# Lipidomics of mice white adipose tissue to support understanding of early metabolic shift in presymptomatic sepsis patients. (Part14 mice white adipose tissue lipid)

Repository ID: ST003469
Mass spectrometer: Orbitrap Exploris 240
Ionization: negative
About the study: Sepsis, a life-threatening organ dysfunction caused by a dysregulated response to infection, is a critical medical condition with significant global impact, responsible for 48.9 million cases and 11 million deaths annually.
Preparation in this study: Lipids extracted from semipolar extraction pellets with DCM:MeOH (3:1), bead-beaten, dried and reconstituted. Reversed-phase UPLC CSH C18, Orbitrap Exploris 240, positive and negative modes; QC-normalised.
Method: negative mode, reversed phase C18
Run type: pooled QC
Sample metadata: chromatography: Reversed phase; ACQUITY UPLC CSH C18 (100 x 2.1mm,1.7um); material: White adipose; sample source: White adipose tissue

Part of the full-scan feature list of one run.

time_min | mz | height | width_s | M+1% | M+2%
3.47 | 1025.160 | 4.2e5 | 3 | - | -
3.47 | 703.026 | 4.1e5 | 4 | - | -
3.47 | 1249.227 | 3.9e5 | 4 | 106 | -
3.47 | 560.372 | 3.8e5 | 5 | - | -
3.47 | 651.041 | 3.3e5 | 3 | - | -
3.48 | 595.099 | 1.2e6 | 4 | - | -
3.48 | 641.105 | 1.1e6 | 5 | 64 | 57
3.48 | 596.100 | 7.7e5 | 3 | - | -
3.48 | 683.135 | 4.7e5 | 5 | 60 | 67
3.48 | 752.020 | 4.5e5 | 6 | - | -
3.48 | 824.042 | 3.3e5 | 5 | - | -
3.48 | 735.007 | 2.8e5 | 3 | - | -
3.48 | 227.495 | 2.7e5 | 5 | - | -
3.49 | 670.117 | 4.4e5 | 7 | - | -
3.49 | 760.051 | 4.1e5 | 5 | - | -
3.50 | 669.120 | 3.0e5 | 3 | - | -
3.51 | 1285.239 | 8.3e5 | 3 | 59 | 54
3.51 | 1337.152 | 8.0e5 | 3 | 89 | 86
3.51 | 1336.153 | 5.8e5 | 4 | - | -
3.51 | 1283.239 | 5.4e5 | 3 | 117 | -
3.51 | 579.069 | 3.4e5 | 3 | - | -
3.51 | 804.012 | 2.8e5 | 4 | - | -
3.52 | 718.105 | 1.9e6 | 4 | - | -
3.52 | 770.016 | 1.9e6 | 4 | 66 | 51
3.52 | 734.097 | 1.2e6 | 4 | 57 | 46
3.52 | 732.065 | 8.2e5 | 5 | - | -
3.52 | 1396.117 | 7.3e5 | 3 | 118 | -
3.52 | 1343.208 | 6.6e5 | 3 | 128 | -
3.52 | 720.103 | 6.5e5 | 9 | 40 | -
3.52 | 558.155 | 3.8e5 | 4 | - | -
3.52 | 556.158 | 3.2e5 | 5 | - | -
3.53 | 795.964 | 2.1e6 | 4 | 57 | 108
3.53 | 799.959 | 1.1e6 | 4 | 42 | 24
3.53 | 731.064 | 1.0e6 | 5 | - | -
3.53 | 805.991 | 4.9e5 | 4 | 65 | 89
3.53 | 713.068 | 3.9e5 | 4 | - | -
3.56 | 910.004 | 5.3e5 | 5 | 76 | 91
3.56 | 920.033 | 4.4e5 | 5 | 69 | 60
3.56 | 891.079 | 3.2e5 | 5 | 79 | 64
3.56 | 859.089 | 2.9e5 | 6 | 68 | 44
